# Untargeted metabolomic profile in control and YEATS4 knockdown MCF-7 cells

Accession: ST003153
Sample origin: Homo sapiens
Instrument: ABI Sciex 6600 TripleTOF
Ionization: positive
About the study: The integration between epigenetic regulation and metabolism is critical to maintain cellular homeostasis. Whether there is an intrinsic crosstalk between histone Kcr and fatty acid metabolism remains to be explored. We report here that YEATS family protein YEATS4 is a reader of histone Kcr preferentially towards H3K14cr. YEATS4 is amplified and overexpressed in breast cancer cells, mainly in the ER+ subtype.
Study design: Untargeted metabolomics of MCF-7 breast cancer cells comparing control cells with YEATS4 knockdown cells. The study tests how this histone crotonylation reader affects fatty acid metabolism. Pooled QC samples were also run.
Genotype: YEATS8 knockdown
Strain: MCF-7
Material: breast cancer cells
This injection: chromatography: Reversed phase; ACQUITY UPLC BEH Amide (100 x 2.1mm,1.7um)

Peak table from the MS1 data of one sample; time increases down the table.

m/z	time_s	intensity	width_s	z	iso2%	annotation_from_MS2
136.066	19	4.2e4	23	-	-
250.998	22	3.7e4	3	-	-
694.168	22	2.6e4	2	1	13
265.013	22	2.1e4	14	1	-
136.079	27	3.7e4	5	1	-
307.199	28	2.3e4	3	-	-
338.356	32	2.4e5	3	1	3
393.303	32	2.5e7	3	1	2
376.277	32	2.3e7	3	1	2
751.545	32	6.5e5	3	1	11
768.571	32	4.3e5	3	1	13
398.257	32	2.0e5	3	-	-
773.525	32	1.6e5	3	-	-
392.099	32	4.0e4	2	-	-
375.124	32	3.3e4	3	-	-
310.322	32	3.1e4	2	-	-
448.309	32	3.0e4	3	-	-
375.267	32	2.6e4	3	-	-
226.187	32	2.4e4	3	-	-
431.280	32	2.4e4	4	1	-
282.290	33	3.2e5	3	1	-
280.274	33	5.7e4	3	-	-
485.309	33	3.6e4	3	-	-
421.333	33	2.1e4	4	1	-
458.367	34	6.2e4	2	1	-
477.362	34	6.0e4	4	1	12
401.357	34	2.4e4	3	1	-
355.076	34	1.1e5	2	1	-
336.338	34	8.5e4	3	1	-
326.316	34	8.3e4	3	1	-
296.268	34	2.2e4	3	-	-
298.285	34	1.9e4	3	-	-
424.378	34	1.8e4	4	-	-
415.229	35	1.1e6	2	1	3
272.269	35	1.4e5	2	-	-
432.254	35	1.2e5	2	-	-
502.392	35	1.2e5	3	1	-
119.089	35	4.3e4	3	-	-
286.284	35	3.9e4	3	1	-
300.301	35	2.3e4	2	-	-
254.257	35	2.2e4	3	-	-
482.425	35	1.8e4	2	-	-
387.196	36	1.3e6	2	1	3
228.204	36	2.6e5	3	1	1
404.223	36	1.7e5	2	1	-
105.073	36	5.0e4	3	1	-
211.177	36	4.5e4	3	-	-
267.133	36	3.5e4	3	1	-
193.166	36	2.9e4	3	1	-
175.154	36	2.3e4	3	-	-
281.112	36	1.9e4	3	-	-
369.182	36	1.6e4	3	1	-
867.556	36	1.0e5	3	1	22
884.583	36	8.9e4	3	1	20
889.537	36	3.8e4	3	1	23
171.154	36	2.6e4	2	-	-
546.423	37	1.2e5	2	1	6
86.098	37	1.9e4	3	-	-
385.290	38	9.8e5	4	1	-
361.287	38	4.0e4	4	1	-
363.304	38	3.7e4	4	1	-
843.550	38	2.7e4	3	1	-
389.319	38	2.2e4	4	1	-
339.303	38	5.5e5	3	1	2
590.450	38	1.1e5	2	1	7
387.304	38	7.9e4	3	1	-
821.568	38	5.2e4	3	1	19
838.593	38	3.7e4	3	1	-
849.542	38	3.4e4	4	1	-
803.557	38	2.7e4	3	1	20
793.535	38	2.2e4	3	-	-
311.270	39	2.1e5	3	1	-
337.287	39	8.2e4	3	1	-
313.284	39	3.3e4	4	1	-
172.138	39	2.8e4	2	-	-
155.111	39	2.6e4	4	-	-
325.287	39	2.2e4	3	1	-	C19H37N2O2+
109.103	39	2.1e4	3	-	-
556.464	39	1.7e4	3	-	-
316.335	40	6.8e5	3	1	2
634.479	40	6.9e4	2	1	-
202.093	40	5.7e4	2	-	-
80.052	40	5.4e4	2	-	-
287.226	40	4.5e4	2	-	-
416.334	40	2.4e4	2	-	-
285.253	40	1.8e4	3	-	-
558.458	40	2.1e4	3	-	-
288.302	41	6.0e6	3	1	1
330.313	41	4.7e4	3	-	-
386.284	41	4.4e4	2	-	-
690.529	41	2.2e4	3	-	-
74.062	41	1.7e4	3	-	-
340.298	42	1.1e5	2	1	-
216.202	42	5.1e4	2	-	-
678.506	42	4.9e4	3	1	21
199.150	42	3.5e4	3	-	-
632.483	42	3.0e4	3	-	-
360.268	42	2.3e4	3	-	-
130.069	42	2.3e4	5	1	-
356.292	42	2.1e4	2	1	-
332.327	42	1.6e4	3	1	-
136.066	42	4.2e4	8	1	-
574.440	42	3.2e4	3	-	-
338.282	42	2.9e4	3	-	-
433.346	42	2.3e4	3	-	-
312.265	43	7.3e4	2	-	-
722.536	43	3.3e4	3	-	-
516.394	43	2.3e4	3	-	-
355.078	44	2.3e5	2	1	-
625.544	44	3.3e4	4	1	-
649.547	44	2.4e4	3	1	-
196.104	44	2.4e4	2	-	-
623.529	44	2.0e4	3	1	-
577.544	44	2.1e5	3	1	-
575.527	44	1.6e5	3	1	-
603.559	44	8.3e4	3	1	12
547.494	44	5.2e4	2	1	-
372.308	44	3.2e4	2	-	-
573.512	44	1.9e4	3	-	-
601.543	44	1.9e4	3	1	-
599.528	44	1.7e4	3	1	-
549.511	45	6.8e4	2	1	-
149.028	45	4.1e4	8	-	-
108.059	45	1.6e4	2	-	-
114.095	46	7.1e4	2	-	-
304.295	47	5.8e4	2	-	-
339.301	47	4.0e4	2	-	-
332.327	47	2.7e4	4	1	-
274.284	47	2.6e7	2	1	1
288.301	47	5.7e5	4	1	-
808.619	47	5.2e5	3	1	20
780.585	47	4.9e5	3	1	-
782.600	47	4.6e5	3	1	-
806.603	47	3.4e5	3	1	-
784.616	47	3.3e5	3	1	-
834.634	47	1.7e5	3	1	-
778.570	47	1.3e5	3	1	-
804.585	47	1.2e5	4	1	-
766.568	47	6.5e4	4	1	-
273.451	47	4.2e4	3	-	-
738.535	47	3.7e4	3	1	-
768.584	47	3.5e4	3	1	-
794.601	47	2.8e4	3	1	-
792.583	47	2.7e4	3	1	-
796.616	47	2.0e4	3	1	-
765.556	47	1.8e4	4	-	-
812.644	47	1.6e4	3	-	-
758.600	48	2.2e6	3	1	24
786.632	48	3.9e5	3	1	-
318.312	48	2.8e5	3	-	-
756.582	48	2.6e5	3	1	-
746.599	48	1.6e5	4	1	14
744.584	48	1.6e5	4	1	-
754.566	48	1.4e5	3	1	-
772.617	48	7.2e4	3	1	29
752.551	48	6.0e4	4	1	-
290.279	48	4.1e4	4	1	-
770.600	48	2.2e4	3	1	-
740.549	48	1.7e4	4	1	-
732.583	49	2.5e6	4	1	9
730.569	49	2.0e6	4	1	-
716.549	49	3.2e4	5	-	-
728.549	49	2.9e4	4	1	-
718.567	49	2.3e5	4	1	23
246.252	49	3.9e4	2	-	-
704.552	50	1.1e6	5	1	19
702.533	50	2.7e4	6	1	-
726.533	50	1.7e4	4	1	-
123.059	51	3.7e6	4	1	-
80.051	52	1.1e5	4	1	-
78.035	52	2.2e4	6	-	-
282.289	53	2.3e4	8	1	-
300.299	53	2.0e4	9	1	-
288.300	64	1.6e4	8	1	-
274.285	67	7.5e5	7	1	1
130.090	71	2.8e4	9	1	-
780.588	77	1.5e5	28	-	-
298.109	83	1.5e5	9	1	4
784.619	86	1.3e5	25	-	-
738.537	86	2.0e4	22	-	-
786.635	87	1.8e5	23	1	11
754.570	87	7.3e4	24	1	-
785.623	88	6.0e4	24	-	-
250.102	88	3.5e4	17	-	-
772.617	89	3.9e4	20	1	27
752.552	93	2.4e4	28	-	-
244.272	93	2.0e4	19	-	-
153.070	93	1.8e4	9	-	-
756.587	94	1.7e5	19	1	-
758.603	95	1.4e6	19	1	25
746.600	96	1.1e5	19	1	-
744.585	98	1.0e5	17	1	-
732.585	100	2.1e6	13	1	9
730.571	100	1.6e6	13	1	-
718.570	102	2.4e5	13	1	20
150.059	102	4.3e4	23	1	-
716.552	102	2.9e4	18	1	-
728.552	102	2.2e4	24	1	-
246.161	102	1.8e4	11	1	6
168.071	103	2.3e4	22	-	-
721.585	106	1.7e4	20	-	-
704.554	106	2.4e6	9	1	21
702.536	106	6.6e4	9	1	-
726.534	106	3.7e4	9	1	-
688.519	106	2.4e4	11	1	-
692.552	108	1.0e5	9	1	9
690.535	108	3.2e4	9	1	-
678.537	110	7.1e5	7	1	7
676.519	110	6.9e4	8	1	-
700.517	111	1.7e4	9	1	-
304.311	113	2.1e4	3	1	3
226.189	120	1.5e5	11	1	1
244.199	120	3.5e4	7	1	-
832.621	123	1.0e5	3	1	-
415.271	123	2.5e4	9	1	5
862.669	124	3.3e4	3	1	21
808.621	125	2.7e5	3	1	18
806.606	125	2.0e5	3	1	-
804.589	125	7.6e4	3	1	-
167.098	125	2.1e4	7	-	-
834.637	125	7.7e4	4	1	-
780.588	126	3.0e5	3	1	-
782.604	126	2.7e5	3	1	-
778.572	126	7.9e4	3	1	-
786.636	127	3.3e5	3	1	9
768.583	127	1.9e4	5	1	-
790.571	127	1.8e4	4	1	-
784.619	127	2.3e5	3	1	-
754.569	127	1.1e5	6	1	-
772.618	127	5.9e4	3	1	24
766.569	127	4.5e4	4	1	-
230.257	128	1.8e5	6	1	1
764.556	128	2.8e4	4	1	-
758.603	129	1.9e6	3	1	26
756.586	129	1.9e5	3	1	-
744.586	129	1.1e5	3	1	-
738.535	129	2.6e4	4	1	-
746.601	129	1.3e5	4	1	12
740.551	129	1.6e4	5	1	-
732.586	130	2.4e6	4	1	9
730.571	130	1.8e6	3	1	-
752.552	130	4.3e4	6	1	-
718.569	130	2.5e5	4	1	21
728.550	131	2.3e4	6	1	-
704.554	132	2.1e6	3	1	20
726.535	132	6.2e4	3	1	-
702.536	132	4.9e4	4	1	-
716.550	132	4.0e4	4	1	-
692.550	132	8.3e4	4	1	10
690.533	132	2.0e4	4	1	-
678.536	133	5.9e5	3	1	7
676.518	133	4.9e4	3	1	-
688.520	134	3.4e4	3	1	-
700.518	134	2.3e4	3	1	-
252.119	136	1.2e5	5	1	1
136.066	136	8.7e4	6	1	-
339.303	137	1.9e4	4	1	4
230.257	138	1.3e5	3	1	1
318.313	138	1.6e4	4	1	-
331.218	140	3.4e5	6	1	3
353.201	140	2.5e4	6	1	5
428.390	141	1.8e4	6	1	5
426.375	141	7.5e4	6	1	-
400.359	145	9.4e4	5	1	3
398.343	147	5.4e4	5	1	-
436.371	149	2.4e4	7	1	-
109.053	149	1.7e4	6	-	-
136.067	150	4.6e6	6	1	-
119.038	150	1.6e5	6	1	1
434.356	151	1.1e5	6	1	-
372.324	151	3.9e4	6	1	6
426.373	152	5.0e4	3	1	-
725.587	152	4.8e4	4	1	12
723.570	152	3.3e4	4	1	-
456.338	152	1.9e4	3	1	-
508.395	152	1.7e4	7	1	8
697.552	152	1.8e4	3	1	-
408.340	154	9.8e4	4	1	4
703.604	154	7.4e4	6	1	22
701.590	154	5.9e4	5	1	-
245.085	154	2.6e4	4	1	-
331.218	154	4.2e5	3	1	4
113.038	154	1.9e5	4	1	1
675.572	154	7.1e4	3	1	11
400.358	154	6.5e4	3	1	-
480.364	154	3.9e4	4	1	6
398.343	156	3.2e4	3	1	-
544.360	156	2.3e4	7	1	-
466.348	156	2.1e4	6	1	5
137.050	157	4.1e6	5	1	-
110.037	157	4.3e4	5	-	-
273.094	157	3.6e4	3	1	-
436.372	157	2.0e4	4	1	-
181.015	157	1.8e4	4	-	-
372.324	158	3.0e4	3	-	-
114.070	159	5.9e5	4	1	-
159.032	159	2.7e5	5	1	-
434.356	159	6.2e4	3	-	-
295.077	159	3.7e4	6	1	-
250.114	159	2.0e4	4	1	-
703.603	160	2.5e4	4	1	-
175.006	160	2.2e4	5	1	-
268.115	161	1.1e7	6	1	1
404.157	161	1.4e5	5	1	4
701.587	161	1.8e4	3	1	-
408.341	161	4.4e4	2	1	-
267.297	161	2.0e4	7	-	-
543.208	162	2.5e4	4	1	10
550.408	162	5.6e4	4	1	10
494.344	164	1.3e5	4	-	-
372.092	164	4.1e4	7	-	-
544.362	164	2.1e4	4	1	-
294.111	164	1.8e4	5	-	-
466.346	164	2.1e4	3	1	-
480.327	166	2.7e4	4	-	-
522.378	166	1.0e6	3	1	16
510.375	167	4.4e4	4	1	5
520.362	167	3.2e4	3	1	-
598.410	167	1.8e4	3	1	-
144.084	167	1.6e4	3	-	-
508.360	168	3.2e4	5	1	-
496.360	169	2.0e6	4	1	3
550.409	169	5.1e4	3	1	-
146.122	169	4.8e4	3	1	-
494.346	170	7.0e5	4	1	-
303.185	170	2.2e4	3	1	5
524.392	171	1.4e5	3	1	-
277.129	171	2.0e4	3	1	-
482.343	171	1.3e5	4	1	4
522.378	172	7.1e5	3	1	-
376.205	173	2.2e4	3	1	-
468.328	173	4.3e5	3	1	4
480.330	173	2.1e5	4	1	-
496.361	174	1.8e6	3	1	3
354.159	177	2.7e4	3	1	3
110.068	178	3.3e5	3	1	-
480.330	178	1.7e5	3	-	-
185.103	178	1.2e5	3	1	-
82.072	178	2.5e4	3	-	-
268.116	180	2.7e5	6	1	1
454.311	180	1.4e5	3	1	3
136.066	180	7.1e4	15	-	-
284.110	180	1.8e4	11	-	-
452.296	182	4.5e4	3	1	-
275.153	193	4.4e4	4	1	4
112.054	193	1.9e4	4	1	-
166.092	200	4.0e4	4	-	-
295.141	200	3.5e4	4	1	-
317.124	200	1.7e4	4	1	-
137.050	203	8.2e5	5	1	-
559.176	203	2.0e5	4	1	4
307.057	203	1.6e5	6	1	7
260.196	203	1.4e5	3	1	2
269.099	203	1.3e5	6	1	2
575.149	203	1.9e4	4	1	12
537.191	203	1.9e4	3	1	7
159.033	203	1.6e4	6	1	-
291.082	204	2.5e5	5	1	1
327.154	204	3.1e4	6	-	-
124.042	205	5.3e4	3	-	-
152.063	210	4.8e5	4	1	-
174.045	210	1.0e5	5	1	-
325.101	210	2.4e4	4	1	-
190.019	210	2.3e4	4	1	8
135.034	211	2.1e4	4	-	-
207.120	211	1.7e4	4	-	-
256.974	213	4.2e4	27	-	-
283.126	215	3.0e4	8	-	-
271.086	216	5.6e4	4	1	3
265.115	216	4.1e4	7	-	-
136.066	216	2.9e4	15	-	-
128.990	217	2.1e4	9	-	-
170.018	217	2.0e4	11	1	-
200.055	220	4.5e5	3	1	27
154.048	220	3.7e5	3	1	29
118.068	220	2.6e4	3	-	-
307.055	220	1.6e4	5	1	9
246.180	223	2.4e6	4	1	1
266.148	223	4.3e4	3	1	-
187.103	223	3.1e4	4	1	-
266.084	225	3.3e4	3	-	-
487.199	225	2.9e5	3	1	4
112.054	225	1.3e5	4	1	-
244.102	225	1.1e5	4	1	-
173.134	227	2.1e4	4	1	-
244.164	232	2.5e4	3	-	-
256.975	233	2.7e4	7	-	-
166.093	235	1.2e6	4	1	1
369.127	235	1.7e5	4	1	3
131.053	235	3.5e4	4	-	-
572.160	235	2.8e4	3	-	-
77.041	235	2.3e4	4	1	-
79.056	235	2.0e4	4	-	-
107.052	235	1.8e4	4	1	-
534.213	235	1.6e4	3	1	-
120.085	236	3.0e6	4	1	-
188.078	236	8.9e5	4	1	1
205.105	236	2.5e5	4	1	1
103.057	236	2.3e5	4	1	-
146.064	236	7.1e4	4	1	-
